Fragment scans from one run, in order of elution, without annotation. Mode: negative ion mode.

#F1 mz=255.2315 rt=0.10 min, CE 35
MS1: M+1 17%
(65.912, 1);(86.014, 1);(101.092, 1);(136.038, 1);
(166.052, 2);(255.232, 100)

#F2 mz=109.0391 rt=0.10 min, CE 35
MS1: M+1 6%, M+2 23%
(51.053, 74);(67.017, 91);(72.979, 92);(73.935, 100);
(89.106, 100)

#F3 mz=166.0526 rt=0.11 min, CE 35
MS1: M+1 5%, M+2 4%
(79.956, 37);(80.963, 3);(166.053, 100)

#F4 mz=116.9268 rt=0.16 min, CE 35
(73.028, 3);(99.924, 20);(116.927, 100)

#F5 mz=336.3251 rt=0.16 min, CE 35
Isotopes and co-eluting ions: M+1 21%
(58.028, 8);(61.127, 3);(64.108, 3);(70.254, 2);
(100.562, 3);(336.325, 100)

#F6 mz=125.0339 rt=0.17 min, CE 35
(55.723, 14);(72.490, 17);(74.144, 17);(75.306, 14);
(83.433, 14);(125.034, 100)

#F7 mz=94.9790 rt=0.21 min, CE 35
(76.968, 100);(94.979, 50)

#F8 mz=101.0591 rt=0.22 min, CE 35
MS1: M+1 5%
(60.992, 1);(71.049, 2);(72.024, 1);(74.992, 3);
(101.059, 100)

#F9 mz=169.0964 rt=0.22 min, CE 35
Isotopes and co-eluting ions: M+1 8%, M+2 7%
(51.983, 2);(71.012, 6);(81.951, 6);(82.029, 3);
(100.115, 3);(125.095, 3);(161.926, 3);(169.097, 100)

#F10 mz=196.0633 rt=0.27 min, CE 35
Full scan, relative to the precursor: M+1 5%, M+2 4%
(79.956, 14);(152.037, 8);(177.893, 22);(196.063, 100)

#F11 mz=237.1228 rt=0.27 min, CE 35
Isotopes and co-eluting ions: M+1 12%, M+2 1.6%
(52.013, 2);(149.904, 2);(167.797, 2);(193.133, 16);
(237.123, 100)

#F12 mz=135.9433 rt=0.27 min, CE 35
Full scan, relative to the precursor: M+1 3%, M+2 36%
(109.940, 100);(135.943, 67)

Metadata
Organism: Homo sapiens
Acquired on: Thermo Q Exactive Orbitrap
Sample: time: day 3; treatment: IL-2 and IL-15 stimulation; material: primary NK cells from blood
Title: Primary human and mouse NK cell metabolomics
Accession: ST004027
